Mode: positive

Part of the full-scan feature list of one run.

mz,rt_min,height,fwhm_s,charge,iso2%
531.455,17.09,2.1e2,21,-,-
495.465,17.09,2.1e2,26,-,-
438.399,17.10,2.6e2,58,-,-
571.481,17.10,2.4e2,58,-,-
598.528,17.10,2.3e2,12,-,-
585.507,17.10,2.0e2,6,-,-
670.600,17.11,2.5e2,15,-,-
529.437,17.11,2.5e2,28,-,-
542.454,17.11,2.4e2,57,-,-
503.422,17.11,2.2e2,9,-,-
606.594,17.12,5.3e2,139,-,-
608.606,17.12,4.7e2,89,-,-
604.578,17.12,4.5e2,133,-,-
616.574,17.12,3.7e2,60,-,-
440.367,17.12,3.1e2,7,-,-
577.543,17.12,2.7e2,32,-,-
674.649,17.12,2.5e2,35,-,-
684.598,17.12,2.4e2,5,-,-
525.515,17.12,2.3e2,30,-,-
566.560,17.12,5.2e2,60,-,-
634.622,17.12,4.2e2,85,-,-
632.607,17.12,4.1e2,84,-,-
596.605,17.12,3.5e2,36,-,-
518.467,17.12,2.8e2,33,-,-
537.513,17.12,2.8e2,58,-,-
573.488,17.12,2.7e2,5,-,-
621.608,17.12,2.4e2,36,-,-
700.622,17.12,2.2e2,4,-,-
545.478,17.12,2.2e2,40,-,-
424.381,17.12,2.1e2,13,-,-
654.606,17.12,2.1e2,8,-,-
467.433,17.12,2.0e2,27,-,-
592.579,17.13,5.5e2,147,-,-
580.577,17.13,5.1e2,149,-,-
622.620,17.13,3.9e2,39,-,-
560.515,17.13,3.7e2,47,-,-
640.579,17.13,2.3e2,21,-,-
575.528,17.13,2.3e2,9,-,-
610.620,17.14,3.1e2,30,-,-
686.646,17.14,2.0e2,19,1,-
540.538,17.15,3.0e2,4,-,-
558.496,17.15,2.6e2,58,-,-
698.618,17.15,2.2e2,20,-,-
587.520,17.15,2.0e2,9,-,-
642.586,17.16,2.2e2,6,-,-
557.471,17.16,2.1e2,8,-,-
607.593,17.17,2.9e2,24,-,-
565.547,17.17,2.8e2,12,-,-
593.578,17.17,2.7e2,70,-,-
523.499,17.17,2.6e2,23,-,-
594.592,17.17,4.9e2,137,-,-
614.534,17.17,3.8e2,32,-,-
596.601,17.17,3.4e2,4,-,-
591.564,17.17,2.4e2,10,-,-
658.626,17.17,2.2e2,5,-,-
763.518,17.18,4.4e2,6,-,-
663.462,17.18,3.0e2,6,1,-
529.441,17.18,2.5e2,9,-,-
638.654,17.18,2.3e2,15,-,-
635.621,17.18,2.2e2,31,-,-
605.580,17.18,2.1e2,4,-,-
623.624,17.18,2.0e2,28,-,-
764.535,17.19,4.7e2,7,1,-
750.524,17.19,3.2e2,7,1,-
694.502,17.19,2.1e2,6,-,-
543.459,17.19,2.0e2,29,-,-
481.448,17.19,2.0e2,14,-,-
646.621,17.20,3.6e2,84,-,-
624.632,17.20,2.7e2,14,-,-
556.469,17.20,2.5e2,12,-,-
581.579,17.20,2.4e2,27,-,-
605.574,17.20,2.4e2,23,-,-
531.456,17.20,2.2e2,3,-,-
451.400,17.20,2.1e2,28,-,-
476.423,17.20,2.0e2,9,-,-
564.546,17.21,5.5e2,48,-,-
620.608,17.21,4.7e2,139,-,-
496.481,17.21,3.4e2,67,-,-
396.343,17.21,2.2e2,20,-,-
609.607,17.21,2.2e2,3,-,-
526.431,17.21,2.0e2,38,-,-
628.565,17.22,2.7e2,37,-,-
589.536,17.23,2.3e2,4,-,-
574.529,17.23,3.9e2,88,1,-
484.390,17.23,3.4e2,131,-,-
549.511,17.23,2.8e2,36,-,-
544.483,17.23,2.4e2,18,-,-
503.431,17.23,2.0e2,4,-,-
650.650,17.24,3.1e2,74,1,-
419.328,17.25,2.4e2,16,-,-
410.361,17.25,2.2e2,71,-,-
491.432,17.26,2.2e2,25,-,-
662.650,17.27,3.1e2,27,1,-
586.527,17.27,2.9e2,10,-,-
441.382,17.27,2.0e2,8,-,-
561.509,17.28,2.5e2,41,-,-
684.205,17.28,5.5e2,8,1,60
452.419,17.29,2.6e2,42,-,-
531.457,17.29,2.2e2,8,-,-
595.594,17.29,2.2e2,5,-,-
